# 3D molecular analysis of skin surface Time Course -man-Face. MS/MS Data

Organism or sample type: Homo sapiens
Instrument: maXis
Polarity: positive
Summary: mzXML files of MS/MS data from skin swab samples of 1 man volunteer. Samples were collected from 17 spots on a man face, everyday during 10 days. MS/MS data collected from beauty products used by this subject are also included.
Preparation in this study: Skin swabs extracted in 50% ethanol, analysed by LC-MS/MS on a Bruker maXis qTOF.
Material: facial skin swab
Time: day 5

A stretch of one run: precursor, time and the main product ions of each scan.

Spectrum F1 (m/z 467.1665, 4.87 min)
>60%: 245.077 | 5-25%: 244.277; 246.076; 247.079; 250.179; 275.161; 347.137; 407.274; 442.896; 443.240; 449.307; 453.243; 464.230; 465.289

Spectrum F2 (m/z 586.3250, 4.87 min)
>60%: 586.323 | 5-25%: 175.104; 189.979; 259.139; 261.116; 429.207; 483.332; 498.257; 499.177; 499.906; 511.318; 569.763; 583.274; 583.352

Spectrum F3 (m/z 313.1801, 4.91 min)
>60%: 313.179 | 25-60%: 280.262 | 5-25%: 160.036; 227.063; 236.094; 248.233; 272.155; 279.184; 280.202; 295.234; 297.218; 298.275; 311.183; 311.216

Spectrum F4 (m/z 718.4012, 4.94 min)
>60%: 718.402 | 5-25%: 306.830; 403.195; 586.318; 630.354; 631.344; 644.873; 652.369; 674.866; 698.923; 702.373; 703.334; 715.414; 716.896

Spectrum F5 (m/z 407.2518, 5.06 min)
>60%: 407.253 | 5-25%: 121.042; 135.076; 151.012; 182.128; 197.114; 233.183; 249.173; 309.229; 310.013; 341.159; 355.710; 389.243; 389.293

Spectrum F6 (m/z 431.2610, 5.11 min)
>60%: 226.953; 431.259 | 25-60%: 146.088; 217.086; 239.772; 245.155; 275.123; 339.419; 397.183; 429.198; 429.239; 429.275; 429.330; 429.483

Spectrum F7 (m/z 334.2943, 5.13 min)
>60%: 334.295 | 25-60%: 316.284 | 5-25%: 110.102; 268.268; 288.191; 297.022; 297.118; 305.304; 316.336; 317.291; 332.201; 332.241; 332.277; 332.320

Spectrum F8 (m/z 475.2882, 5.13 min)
>60%: 164.107; 270.974; 323.813; 365.175; 386.941; 387.219; 431.192; 442.959; 445.749; 453.315; 458.303; 472.329; 473.203; 473.259

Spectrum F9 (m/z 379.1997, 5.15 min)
>60%: 379.200 | 25-60%: 377.223 | 5-25%: 127.124; 147.078; 171.135; 172.135; 191.105; 261.145; 298.096; 315.968; 333.173; 353.169; 376.190; 377.191

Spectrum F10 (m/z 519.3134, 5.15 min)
>60%: 519.313 | 5-25%: 105.073; 128.950; 147.046; 220.155; 249.094; 253.071; 267.161; 326.246; 348.264; 473.270; 489.471; 511.164; 516.289

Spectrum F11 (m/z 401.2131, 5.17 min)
>60%: 401.215 | 5-25%: 147.073; 171.140; 241.142; 379.150; 383.012; 398.274; 398.712 | <5%: 139.108; 156.149; 229.071; 333.268; 365.270; 387.317

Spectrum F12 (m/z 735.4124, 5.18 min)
>60%: 735.410 | 5-25%: 248.156; 278.273; 290.164; 322.861; 323.137; 347.185; 437.190; 450.239; 524.762; 545.196; 582.325; 610.750; 733.720

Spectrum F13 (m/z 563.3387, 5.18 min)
>60%: 563.344 | 25-60%: 235.132; 245.108; 355.042; 381.238; 399.236; 407.221; 445.236; 455.729; 539.957; 560.649; 561.327 | 5-25%: 362.916; 429.087

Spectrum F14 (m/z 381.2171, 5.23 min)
>60%: 381.214 | 25-60%: 379.247 | 5-25%: 133.104; 207.064; 229.146; 261.148; 265.161; 286.141; 311.027; 321.204; 339.199; 372.226; 379.200; 379.705

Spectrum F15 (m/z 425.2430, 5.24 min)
>60%: 425.245 | 5-25%: 136.080; 157.096; 168.106; 171.142; 223.044; 237.172; 265.226; 358.196; 369.199; 371.240; 387.121; 402.656; 423.229

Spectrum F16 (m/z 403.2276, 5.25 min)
>60%: 403.228 | 25-60%: 401.218 | 5-25%: 103.991; 121.045; 158.897; 239.162; 247.138; 305.165; 320.263; 333.210; 333.275; 378.206; 385.220; 401.713

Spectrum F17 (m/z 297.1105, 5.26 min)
>60%: 280.265; 297.108 | 5-25%: 142.939; 143.110; 182.026; 193.116; 208.174; 209.186; 243.218; 257.248; 281.270; 295.149; 295.188; 295.290

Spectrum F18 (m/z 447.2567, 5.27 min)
>60%: 447.251 | 25-60%: 445.239; 445.742 | 5-25%: 119.089; 175.041; 183.113; 189.028; 210.920; 210.957; 215.167; 237.224; 409.284; 444.762; 445.295

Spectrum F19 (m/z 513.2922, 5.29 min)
>60%: 513.290 | 25-60%: 190.086; 296.025; 297.125; 305.224; 331.161; 411.979; 465.919; 510.279; 510.315; 510.611; 510.953; 511.283; 511.755

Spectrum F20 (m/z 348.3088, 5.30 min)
>60%: 348.313 | 25-60%: 114.966; 139.049; 178.816; 208.163; 261.106; 291.192; 307.143; 308.096; 312.289; 328.904; 330.298; 331.308; 346.203

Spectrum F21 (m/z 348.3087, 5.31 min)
>60%: 348.313 | 25-60%: 119.975; 156.847; 195.135; 208.131; 214.172; 294.271; 300.980; 307.276; 318.922; 330.301; 331.171; 331.184; 346.188

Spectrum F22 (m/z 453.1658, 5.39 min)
>60%: 453.167 | 5-25%: 89.896; 223.136; 233.116; 291.165; 304.259; 314.152; 322.679; 393.223; 397.251; 406.423; 414.276; 433.311; 451.263

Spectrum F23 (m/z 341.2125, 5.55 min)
>60%: 308.299; 339.228 | 25-60%: 147.114; 151.080; 157.148; 165.188; 172.943; 227.117; 227.207; 299.149; 306.728; 325.197; 339.113; 339.155

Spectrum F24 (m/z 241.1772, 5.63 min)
>60%: 241.175 | 25-60%: 109.093; 128.041; 132.961; 195.171; 239.165 | 5-25%: 95.044; 111.121; 121.098; 125.139; 137.143; 152.105; 163.145; 201.181

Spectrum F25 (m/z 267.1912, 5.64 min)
>60%: 265.180 | 25-60%: 161.892; 229.205; 267.191 | 5-25%: 111.048; 123.117; 131.082; 141.073; 161.133; 191.177; 243.059; 247.194; 249.179; 265.219

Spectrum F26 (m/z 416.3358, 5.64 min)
>60%: 416.334 | 25-60%: 119.084; 129.059; 135.083; 255.881; 321.254; 414.204; 414.247 | 5-25%: 139.052; 150.167; 282.285; 337.124; 349.213; 414.293

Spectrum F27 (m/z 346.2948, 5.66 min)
>60%: 346.297 | 5-25%: 108.054; 122.080; 169.117; 185.119; 190.075; 237.227; 256.888; 272.244; 287.189; 299.160; 341.130; 344.176; 344.190

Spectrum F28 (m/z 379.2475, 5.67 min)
>60%: 379.245 | 25-60%: 175.046; 311.127; 323.115; 329.147; 377.235 | 5-25%: 129.997; 189.163; 267.159; 267.188; 317.165; 356.743; 362.230; 377.158

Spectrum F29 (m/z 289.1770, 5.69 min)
>60%: 289.179 | 5-25%: 107.068; 128.955; 138.180; 160.136; 167.913; 189.160; 220.939; 257.207; 271.214; 280.722; 287.161; 287.193; 287.232

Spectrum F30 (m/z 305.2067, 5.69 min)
>60%: 305.209 | 25-60%: 303.194 | 5-25%: 102.015; 121.105; 169.055; 218.090; 250.929; 254.133; 255.292; 286.305; 289.178; 294.172; 303.145; 303.239
